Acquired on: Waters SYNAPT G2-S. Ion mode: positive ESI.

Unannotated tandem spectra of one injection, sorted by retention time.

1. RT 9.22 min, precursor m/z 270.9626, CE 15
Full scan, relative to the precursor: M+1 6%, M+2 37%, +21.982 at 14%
mz[144.976]=1000
mz[135.013]=437
mz[90.989]=297
mz[147.974]=248
mz[110.069]=219
mz[164.140]=219
mz[200.936]=189
mz[155.084]=177
mz[119.038]=171
mz[190.057]=171
mz[126.966]=154
mz[146.039]=148
mz[160.878]=142
mz[146.971]=136
mz[198.046]=136
mz[177.895]=130
mz[173.854]=112
mz[227.087]=112

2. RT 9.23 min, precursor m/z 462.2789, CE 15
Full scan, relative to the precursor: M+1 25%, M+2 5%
mz[462.277]=1000
mz[442.085]=896
mz[75.977]=534
mz[350.718]=412
mz[126.015]=409
mz[275.321]=362
mz[320.251]=306
mz[261.896]=294
mz[332.939]=260
mz[337.254]=260
mz[227.141]=254
mz[197.127]=243
mz[268.069]=243
mz[199.143]=206
mz[304.362]=206
mz[209.132]=192
mz[202.162]=178
mz[211.143]=175

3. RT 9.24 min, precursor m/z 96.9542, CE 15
mz[86.747]=1000

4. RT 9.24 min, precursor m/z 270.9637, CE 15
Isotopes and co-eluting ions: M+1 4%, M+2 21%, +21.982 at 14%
mz[144.957]=1000
mz[144.976]=838
mz[172.121]=721
mz[208.964]=704
mz[126.965]=529
mz[246.205]=500
mz[119.079]=471
mz[142.958]=471
mz[185.115]=427
mz[185.866]=382
mz[175.014]=368
mz[203.104]=368
mz[146.091]=323
mz[96.036]=309
mz[199.923]=309
mz[265.833]=309
mz[197.075]=265
mz[118.945]=263

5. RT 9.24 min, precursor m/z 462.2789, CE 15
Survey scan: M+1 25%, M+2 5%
mz[462.277]=1000
mz[209.130]=743
mz[337.256]=740
mz[126.015]=571
mz[169.100]=541
mz[227.143]=461
mz[199.140]=414
mz[319.244]=393
mz[199.146]=377
mz[168.087]=298
mz[337.249]=251
mz[214.165]=234
mz[171.116]=223
mz[241.196]=207
mz[157.097]=195
mz[157.892]=191
mz[228.143]=187
mz[203.140]=175

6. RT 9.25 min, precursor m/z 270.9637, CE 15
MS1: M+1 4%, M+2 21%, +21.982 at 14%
mz[155.856]=1000
mz[109.000]=684
mz[156.885]=595
mz[178.023]=494
mz[115.010]=456
mz[171.813]=443
mz[91.047]=430
mz[152.060]=380
mz[157.093]=329
mz[115.047]=316
mz[142.071]=291
mz[116.943]=279
mz[214.886]=279
mz[118.973]=253
mz[150.909]=253
mz[128.904]=240
mz[191.032]=240
mz[194.064]=228

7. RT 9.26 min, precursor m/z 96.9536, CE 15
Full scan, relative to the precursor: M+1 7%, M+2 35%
mz[88.928]=1000
mz[63.936]=456
mz[82.007]=351
mz[88.069]=281

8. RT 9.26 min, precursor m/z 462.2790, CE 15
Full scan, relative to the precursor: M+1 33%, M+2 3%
mz[462.281]=1000
mz[337.261]=642
mz[410.120]=514
mz[330.889]=451
mz[319.248]=421
mz[350.710]=392
mz[185.128]=366
mz[163.108]=274
mz[209.129]=274
mz[213.160]=274
mz[310.262]=262
mz[143.082]=248
mz[95.079]=240
mz[126.013]=233
mz[153.063]=229
mz[362.083]=229
mz[143.077]=203
mz[157.095]=203

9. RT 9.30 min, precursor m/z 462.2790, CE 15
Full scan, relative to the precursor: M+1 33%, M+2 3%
mz[209.131]=1000
mz[462.279]=641
mz[126.015]=609
mz[143.081]=522
mz[115.047]=478
mz[145.100]=451
mz[208.063]=379
mz[79.048]=352
mz[201.162]=311
mz[214.164]=311
mz[338.254]=298
mz[233.103]=292
mz[379.079]=273
mz[204.836]=255
mz[225.163]=248
mz[189.123]=247
mz[319.244]=234
mz[145.094]=232

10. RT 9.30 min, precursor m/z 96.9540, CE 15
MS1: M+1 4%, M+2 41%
mz[82.926]=1000
mz[51.827]=799
mz[59.043]=521

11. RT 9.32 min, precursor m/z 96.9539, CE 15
mz[62.956]=1000
mz[60.976]=247
mz[71.018]=233
mz[55.083]=158
mz[90.101]=130
mz[54.969]=130
mz[84.972]=103

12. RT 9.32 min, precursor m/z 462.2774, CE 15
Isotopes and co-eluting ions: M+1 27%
mz[462.276]=1000
mz[337.254]=901
mz[409.689]=500
mz[319.241]=487
mz[128.009]=378
mz[265.756]=378
mz[227.140]=356
mz[238.175]=348
mz[145.095]=326
mz[147.113]=300
mz[159.111]=287
mz[185.087]=239
mz[209.135]=235
mz[177.025]=226
mz[188.211]=209
mz[130.072]=200
mz[171.115]=200
mz[199.146]=200

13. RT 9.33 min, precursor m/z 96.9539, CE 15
mz[72.076]=1000

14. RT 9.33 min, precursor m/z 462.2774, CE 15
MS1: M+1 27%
mz[462.279]=1000
mz[106.112]=517
mz[338.259]=444
mz[161.127]=418
mz[319.247]=416
mz[337.263]=372
mz[157.096]=358
mz[337.256]=291
mz[130.068]=271
mz[162.978]=259
mz[350.212]=246
mz[126.016]=237
mz[170.108]=237
mz[142.073]=228
mz[320.246]=220
mz[109.095]=194
mz[201.165]=194
mz[299.116]=190

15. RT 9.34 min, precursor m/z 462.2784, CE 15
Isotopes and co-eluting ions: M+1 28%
mz[281.858]=1000
mz[337.255]=746
mz[462.279]=595
mz[404.735]=575
mz[227.141]=417
mz[226.170]=338
mz[201.162]=285
mz[396.981]=276
mz[265.128]=215
mz[222.056]=197
mz[353.996]=193
mz[319.249]=187
mz[338.263]=186
mz[149.127]=175
mz[81.060]=162
mz[381.950]=162
mz[329.862]=154
mz[336.923]=154

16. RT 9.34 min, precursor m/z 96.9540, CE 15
mz[68.139]=1000

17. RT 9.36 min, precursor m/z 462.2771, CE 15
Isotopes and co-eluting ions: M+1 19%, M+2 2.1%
mz[137.078]=1000
mz[462.279]=971
mz[60.913]=556
mz[337.255]=501
mz[145.096]=474
mz[338.262]=472
mz[175.177]=468
mz[194.917]=468
mz[414.747]=450
mz[263.179]=444
mz[337.249]=443
mz[117.062]=409
mz[126.013]=368
mz[81.063]=362
mz[378.152]=357
mz[314.145]=351
mz[105.063]=345
mz[135.074]=315

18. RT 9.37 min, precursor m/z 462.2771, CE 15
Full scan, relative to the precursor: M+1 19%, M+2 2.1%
mz[337.256]=1000
mz[443.094]=602
mz[462.278]=434
mz[171.116]=356
mz[190.202]=317
mz[107.078]=272
mz[446.781]=248
mz[209.132]=240
mz[91.047]=228
mz[126.016]=191
mz[173.126]=191
mz[128.055]=167
mz[213.164]=163
mz[83.065]=159
mz[128.064]=159
mz[105.061]=146
mz[185.096]=146
mz[336.907]=142

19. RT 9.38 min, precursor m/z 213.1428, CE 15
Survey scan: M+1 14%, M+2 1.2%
mz[187.040]=1000
mz[61.053]=783
mz[140.006]=617
mz[207.112]=530
mz[213.141]=435
mz[157.976]=426
mz[96.955]=356
mz[160.868]=322
mz[193.099]=304
mz[79.992]=287
mz[199.049]=278
mz[125.853]=244
mz[80.926]=241
mz[92.091]=235
mz[133.978]=226
mz[176.162]=226
mz[74.942]=209
mz[188.887]=208

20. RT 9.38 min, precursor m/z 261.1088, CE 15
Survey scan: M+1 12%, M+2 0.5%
mz[253.761]=1000
mz[116.978]=441
mz[219.772]=396
mz[180.029]=378
mz[247.111]=306
mz[189.064]=297
mz[261.105]=270
mz[112.087]=252
mz[194.838]=234
mz[242.139]=207
mz[246.188]=198
mz[234.112]=180
mz[113.900]=135
mz[123.969]=126

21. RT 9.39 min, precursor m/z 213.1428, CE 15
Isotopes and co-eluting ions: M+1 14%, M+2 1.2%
mz[208.866]=1000
mz[175.107]=974
mz[100.927]=820
mz[86.971]=736
mz[115.048]=667
mz[208.219]=667
mz[200.105]=590
mz[119.062]=564
mz[211.002]=461
mz[96.953]=410

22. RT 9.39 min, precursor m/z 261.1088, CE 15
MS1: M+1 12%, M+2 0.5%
mz[261.111]=1000
mz[194.105]=449
mz[177.085]=377
mz[178.925]=333
mz[190.081]=319
mz[111.040]=290
mz[187.139]=290
mz[202.886]=288
mz[133.904]=275
mz[185.012]=275
mz[96.954]=261
mz[190.925]=217

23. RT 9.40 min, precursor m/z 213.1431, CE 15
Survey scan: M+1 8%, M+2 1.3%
mz[160.984]=1000
mz[119.058]=771
mz[119.080]=708
mz[143.985]=667
mz[155.162]=667
mz[122.943]=646
mz[152.055]=542
mz[199.978]=542
mz[146.044]=521
mz[205.810]=500
mz[189.020]=479
mz[200.171]=479
mz[189.245]=458
mz[139.096]=438
mz[210.910]=438
mz[55.896]=396
mz[143.055]=375
mz[160.967]=375

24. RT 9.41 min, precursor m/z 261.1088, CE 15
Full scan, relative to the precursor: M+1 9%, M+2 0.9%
mz[259.267]=1000
mz[77.069]=191
mz[261.111]=129
mz[157.892]=122
mz[195.956]=122
mz[156.881]=76
mz[159.074]=61

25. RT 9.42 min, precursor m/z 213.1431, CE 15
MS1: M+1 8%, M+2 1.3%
mz[213.144]=1000
mz[113.054]=450
mz[129.061]=381
mz[145.095]=289
mz[100.928]=231
mz[128.969]=231
mz[182.066]=219
mz[140.090]=208
mz[89.943]=173
mz[202.073]=173

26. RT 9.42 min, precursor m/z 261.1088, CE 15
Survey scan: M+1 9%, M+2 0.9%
mz[261.107]=1000
mz[203.135]=443
mz[97.095]=340
mz[149.899]=321
mz[130.932]=217
mz[133.908]=217
mz[146.094]=179
mz[156.885]=170
mz[174.857]=170
mz[178.902]=170
mz[152.912]=151
mz[182.037]=141
mz[225.965]=132

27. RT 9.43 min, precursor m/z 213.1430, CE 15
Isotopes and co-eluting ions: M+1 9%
mz[178.004]=1000
mz[213.143]=639
mz[199.136]=625
mz[128.058]=556
mz[169.057]=542
mz[182.197]=458
mz[57.025]=444
mz[76.974]=444
mz[148.999]=444
mz[108.864]=417
mz[63.933]=389
mz[173.114]=389
mz[173.093]=375
mz[102.906]=373
mz[133.092]=347
mz[165.064]=347
mz[157.893]=333
mz[205.256]=333

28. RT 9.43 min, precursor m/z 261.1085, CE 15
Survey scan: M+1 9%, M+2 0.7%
mz[261.110]=1000
mz[256.898]=368
mz[136.972]=292
mz[129.066]=275
mz[55.927]=246
mz[245.111]=211
mz[158.981]=205
mz[222.915]=181
mz[109.059]=170
mz[209.132]=158
mz[200.060]=140
mz[151.915]=128
mz[220.107]=123
mz[218.076]=111
mz[157.894]=105
mz[192.851]=105

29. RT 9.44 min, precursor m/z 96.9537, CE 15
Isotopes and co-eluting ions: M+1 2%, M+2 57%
mz[75.226]=1000

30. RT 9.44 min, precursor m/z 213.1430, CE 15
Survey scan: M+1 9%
mz[213.145]=1000
mz[123.088]=960
mz[116.052]=680
mz[173.088]=360
mz[141.950]=253
mz[132.037]=213
mz[195.028]=213
mz[92.897]=200
